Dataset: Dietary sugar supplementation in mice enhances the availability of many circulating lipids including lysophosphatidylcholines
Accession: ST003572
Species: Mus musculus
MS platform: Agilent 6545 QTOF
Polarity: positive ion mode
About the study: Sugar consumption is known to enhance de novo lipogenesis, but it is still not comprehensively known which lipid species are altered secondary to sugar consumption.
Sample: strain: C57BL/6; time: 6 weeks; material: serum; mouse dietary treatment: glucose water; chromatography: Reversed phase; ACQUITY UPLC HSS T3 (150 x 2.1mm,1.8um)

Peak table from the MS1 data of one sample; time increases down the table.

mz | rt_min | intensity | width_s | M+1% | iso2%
442.4 | 3.71 | 4.5e2 | 13 | - | -
620.4 | 3.72 | 4.0e2 | 6 | - | -
578.4 | 3.72 | 3.8e2 | 10 | - | -
573.4 | 3.73 | 1.0e3 | 2 | - | -
502.4 | 3.73 | 3.9e2 | 2 | - | -
448.3 | 3.74 | 4.6e2 | 9 | - | -
1474.7 | 3.74 | 3.3e2 | 7 | - | -
332.3 | 3.75 | 1.4e3 | 10 | - | -
598.5 | 3.75 | 3.1e2 | 4 | - | -
576.4 | 3.76 | 4.5e2 | 10 | - | -
792.1 | 3.78 | 9.6e2 | 10 | - | -
764.3 | 3.79 | 8.3e2 | 11 | - | -
540.3 | 3.79 | 4.5e2 | 9 | - | -
814.1 | 3.80 | 1.1e3 | 9 | 45 | -
616.8 | 3.80 | 3.4e2 | 19 | - | -
793.1 | 3.81 | 4.8e2 | 10 | - | -
763.3 | 3.81 | 1.5e3 | 12 | - | -
363.3 | 3.81 | 3.9e2 | 10 | - | -
778.3 | 3.81 | 3.6e2 | 8 | - | -
511.4 | 3.81 | 3.4e2 | 6 | - | -
548.3 | 3.82 | 3.4e2 | 5 | - | -
614.2 | 3.84 | 1.7e3 | 11 | 46 | -
777.3 | 3.84 | 6.3e2 | 12 | - | -
175.1 | 3.84 | 5.0e2 | 9 | - | -
676.2 | 3.84 | 4.7e2 | 9 | - | -
265.3 | 3.85 | 7.6e2 | 7 | - | -
385.3 | 3.85 | 4.4e2 | 5 | - | -
749.3 | 3.86 | 1.9e3 | 12 | 63 | -
848.5 | 3.86 | 3.9e2 | 8 | - | -
362.3 | 3.86 | 1.3e3 | 13 | - | -
1159.5 | 3.86 | 4.7e2 | 3 | - | -
897.4 | 3.86 | 4.3e2 | 4 | - | -
566.3 | 3.87 | 1.8e3 | 8 | 43 | -
619.4 | 3.87 | 5.1e2 | 4 | - | -
617.4 | 3.88 | 1.1e3 | 6 | 36 | -
742.4 | 3.88 | 8.1e2 | 10 | - | -
532.4 | 3.88 | 4.9e2 | 7 | - | -
440.9 | 3.89 | 3.2e2 | 8 | - | -
554.3 | 3.90 | 6.3e2 | 7 | - | -
467.4 | 3.91 | 5.8e2 | 9 | - | -
655.3 | 3.91 | 1.5e3 | 11 | 37 | -
742.3 | 3.91 | 1.0e3 | 6 | - | -
568.4 | 3.91 | 4.3e2 | 8 | - | -
300.3 | 3.92 | 4.1e2 | 7 | - | -
704.9 | 3.93 | 3.8e2 | 36 | - | -
756.4 | 3.93 | 3.7e2 | 9 | - | -
478.3 | 3.94 | 4.2e2 | 3 | - | -
488.4 | 3.95 | 4.9e2 | 9 | - | -
214.9 | 3.95 | 3.9e2 | 5 | - | -
424.3 | 3.95 | 7.5e2 | 12 | - | -
258.3 | 3.96 | 8.0e2 | 8 | - | -
423.3 | 3.98 | 1.1e3 | 8 | - | -
482.3 | 3.99 | 1.1e3 | 8 | - | -
442.4 | 4.00 | 4.8e2 | 2 | - | -
444.3 | 4.00 | 4.0e2 | 5 | - | -
543.3 | 4.01 | 1.3e3 | 7 | - | -
524.3 | 4.01 | 6.3e2 | 5 | - | -
718.3 | 4.03 | 1.3e3 | 8 | 38 | -
558.3 | 4.03 | 3.2e2 | 3 | - | -
401.3 | 4.04 | 5.1e2 | 8 | - | -
562.4 | 4.05 | 6.2e2 | 21 | - | -
916.2 | 4.05 | 3.0e2 | 5 | - | -
379.3 | 4.05 | 1.7e3 | 9 | 27 | -
502.3 | 4.05 | 8.9e2 | 12 | - | -
466.4 | 4.07 | 3.6e2 | 5 | - | -
372.2 | 4.08 | 1.3e3 | 7 | - | -
476.1 | 4.08 | 3.5e2 | 6 | - | -
474.1 | 4.10 | 7.2e2 | 9 | - | -
534.3 | 4.12 | 6.0e2 | 9 | - | -
293.3 | 4.12 | 3.8e2 | 9 | - | -
422.4 | 4.13 | 5.7e2 | 7 | - | -
447.2 | 4.15 | 6.0e2 | 8 | - | -
548.3 | 4.16 | 4.4e2 | 10 | - | -
353.3 | 4.16 | 4.1e2 | 8 | - | -
151.1 | 4.17 | 3.7e2 | 8 | - | -
892.5 | 4.17 | 3.0e2 | 8 | - | -
804.5 | 4.19 | 3.4e2 | 13 | - | -
480.3 | 4.20 | 5.0e2 | 7 | - | -
283.3 | 4.20 | 3.2e2 | 6 | - | -
308.3 | 4.21 | 5.6e2 | 4 | - | -
942.6 | 4.21 | 3.8e2 | 9 | - | -
291.3 | 4.23 | 1.9e3 | 7 | - | -
298.3 | 4.23 | 3.7e2 | 4 | - | -
990.7 | 4.23 | 3.6e2 | 7 | - | -
501.4 | 4.23 | 3.4e2 | 14 | - | -
412.9 | 4.24 | 3.7e2 | 17 | - | -
1474.7 | 4.24 | 3.0e2 | 16 | - | -
458.3 | 4.26 | 4.0e2 | 11 | - | -
898.6 | 4.27 | 5.2e2 | 12 | 57 | -
683.4 | 4.27 | 4.3e2 | 9 | - | -
247.2 | 4.28 | 4.6e2 | 5 | - | -
760.5 | 4.28 | 3.9e2 | 14 | - | -
588.8 | 4.29 | 3.9e2 | 42 | - | -
854.6 | 4.32 | 7.6e2 | 11 | 57 | -
683.9 | 4.32 | 3.7e2 | 6 | - | -
184.1 | 4.33 | 4.3e2 | 7 | - | -
661.9 | 4.33 | 3.9e2 | 11 | - | -
1320.7 | 4.34 | 4.7e2 | 76 | - | -
543.4 | 4.34 | 3.9e2 | 6 | - | -
1342.7 | 4.35 | 3.1e2 | 10 | - | -
